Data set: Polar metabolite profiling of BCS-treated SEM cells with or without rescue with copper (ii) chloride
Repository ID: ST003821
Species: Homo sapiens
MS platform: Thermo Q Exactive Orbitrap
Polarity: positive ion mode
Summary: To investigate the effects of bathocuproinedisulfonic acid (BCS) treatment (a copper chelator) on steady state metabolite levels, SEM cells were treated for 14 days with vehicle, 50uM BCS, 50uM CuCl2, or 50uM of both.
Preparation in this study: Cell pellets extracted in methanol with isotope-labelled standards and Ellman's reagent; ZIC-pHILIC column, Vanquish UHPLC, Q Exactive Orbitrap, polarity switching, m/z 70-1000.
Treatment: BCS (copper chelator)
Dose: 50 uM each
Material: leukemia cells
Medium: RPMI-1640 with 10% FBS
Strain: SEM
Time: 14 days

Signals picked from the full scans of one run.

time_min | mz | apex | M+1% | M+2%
4.26 | 146.081 | 8.7e4 | - | -
4.26 | 223.096 | 7.9e4 | - | -
4.26 | 253.179 | 7.7e4 | - | -
4.26 | 353.206 | 7.2e4 | - | -
4.28 | 869.937 | 2.1e5 | 50 | -
4.28 | 90.108 | 2.0e5 | - | -
4.28 | 198.087 | 1.6e5 | - | -
4.28 | 413.942 | 1.1e5 | - | -
4.28 | 158.081 | 9.6e4 | - | -
4.28 | 299.073 | 9.3e4 | - | -
4.28 | 398.175 | 7.9e4 | - | -
4.28 | 427.164 | 7.6e4 | - | -
4.28 | 145.086 | 7.0e4 | - | -
4.31 | 164.082 | 2.2e5 | - | -
4.31 | 137.071 | 2.0e5 | - | -
4.31 | 335.005 | 1.9e5 | - | -
4.31 | 353.042 | 1.7e5 | - | -
4.31 | 151.087 | 1.3e5 | - | -
4.31 | 352.017 | 1.3e5 | - | -
4.31 | 259.044 | 1.1e5 | - | -
4.31 | 242.077 | 9.8e4 | - | -
4.31 | 183.101 | 9.8e4 | - | -
4.31 | 226.159 | 9.7e4 | - | -
4.31 | 274.274 | 9.4e4 | - | -
4.31 | 403.303 | 9.3e4 | - | -
4.31 | 178.050 | 8.5e4 | - | -
4.31 | 356.279 | 6.9e4 | - | -
4.33 | 441.438 | 1.3e5 | - | -
4.33 | 216.195 | 9.5e4 | - | -
4.33 | 316.176 | 7.9e4 | - | -
4.33 | 312.125 | 7.6e4 | - | -
4.36 | 267.084 | 1.7e5 | - | -
4.36 | 228.232 | 1.0e5 | - | -
4.36 | 392.983 | 1.0e5 | - | -
4.36 | 260.076 | 9.1e4 | - | -
4.36 | 295.210 | 8.2e4 | - | -
4.36 | 136.076 | 7.6e4 | - | -
4.38 | 124.063 | 2.8e5 | - | -
4.38 | 187.071 | 1.7e5 | - | -
4.38 | 382.981 | 1.2e5 | - | -
